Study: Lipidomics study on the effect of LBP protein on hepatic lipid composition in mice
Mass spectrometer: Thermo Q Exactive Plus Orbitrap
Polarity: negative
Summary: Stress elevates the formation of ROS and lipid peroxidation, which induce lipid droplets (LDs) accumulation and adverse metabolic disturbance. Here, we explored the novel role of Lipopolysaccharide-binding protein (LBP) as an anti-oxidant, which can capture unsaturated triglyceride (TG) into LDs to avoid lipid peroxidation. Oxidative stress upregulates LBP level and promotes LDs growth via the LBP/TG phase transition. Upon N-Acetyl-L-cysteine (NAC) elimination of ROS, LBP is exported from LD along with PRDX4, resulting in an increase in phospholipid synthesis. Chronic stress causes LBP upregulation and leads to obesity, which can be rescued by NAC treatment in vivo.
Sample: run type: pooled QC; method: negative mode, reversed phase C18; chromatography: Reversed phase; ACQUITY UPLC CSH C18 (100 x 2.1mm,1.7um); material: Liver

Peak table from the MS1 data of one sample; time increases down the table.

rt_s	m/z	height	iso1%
40	232.922	8.2e4	-
52	769.174	7.7e5	-
52	262.767	2.0e5	-
54	848.184	6.2e5	-
55	696.159	5.7e5	-
55	445.070	5.3e5	-
55	1007.325	5.1e5	-
55	775.168	4.7e5	-
55	864.156	4.6e5	-
55	425.127	4.4e5	-
55	443.137	4.0e5	-
56	383.117	9.5e5	-
56	321.041	8.7e5	-
56	301.540	7.2e5	-
56	827.262	6.6e5	-
56	771.238	5.6e5	-
56	376.099	4.7e5	-
56	337.075	3.7e5	-
56	322.986	3.7e5	-
56	489.142	2.9e5	-
56	233.101	2.3e5	-
57	529.154	1.0e6	-
57	395.093	9.6e5	-
57	512.265	8.9e5	30
57	392.085	8.7e5	-
57	461.044	8.2e5	-
57	347.057	7.5e5	-
57	263.075	6.8e5	-
57	302.064	6.7e5	-
57	623.096	6.6e5	-
57	282.082	6.6e5	-
57	208.983	6.2e5	-
57	281.086	5.9e5	-
57	414.067	5.9e5	-
57	683.221	5.8e5	-
57	323.086	5.4e5	-
57	430.041	5.2e5	-
57	275.052	5.1e5	-
57	534.107	4.6e5	-
57	425.068	2.9e5	-
58	269.043	7.4e5	-
58	308.096	6.4e5	-
58	701.111	5.4e5	-
58	214.047	5.0e5	-
58	429.123	5.0e5	-
58	712.133	4.7e5	-
58	286.058	4.6e5	-
58	242.078	3.5e5	-
59	351.032	8.7e5	-
59	344.132	8.2e5	-
59	550.081	6.2e5	-
59	266.087	5.4e5	-
59	284.097	5.2e5	-
59	539.060	5.1e5	-
59	487.175	4.9e5	-
59	219.012	4.6e5	-
59	325.039	4.3e5	-
59	325.123	4.0e5	-
59	323.096	3.5e5	-
59	450.125	3.5e5	-
59	311.047	2.8e5	-
60	328.105	8.1e5	-
60	795.176	7.6e5	-
60	211.080	7.2e5	-
60	306.086	6.3e5	-
60	236.019	5.5e5	-
60	409.093	4.8e5	-
60	283.101	3.9e5	-
60	283.117	3.3e5	-
60	327.021	3.0e5	-
62	263.038	4.5e5	-
62	555.033	4.2e5	-
62	207.967	4.2e5	-
62	356.118	4.0e5	-
62	620.293	3.7e5	-
62	294.082	3.4e5	-
62	343.941	3.2e5	-
62	411.928	1.7e5	-
63	297.111	5.4e5	-
63	239.127	3.4e5	-
63	359.915	2.9e5	-
63	443.876	2.8e5	-
63	595.824	2.5e5	-
63	717.086	2.4e5	-
63	511.863	2.3e5	-
63	251.993	1.9e5	-
63	213.047	1.8e5	-
63	663.812	1.6e5	-
63	459.849	1.4e5	-
64	201.036	8.3e5	-
64	242.174	7.4e5	12
64	264.932	5.1e5	-
64	248.959	3.5e5	-
64	785.073	1.8e5	-
64	527.836	1.7e5	-
64	623.020	1.3e5	-
64	636.816	1.2e5	-
64	224.997	1.1e5	-
64	879.137	1.1e5	-
64	434.853	9.3e4	-
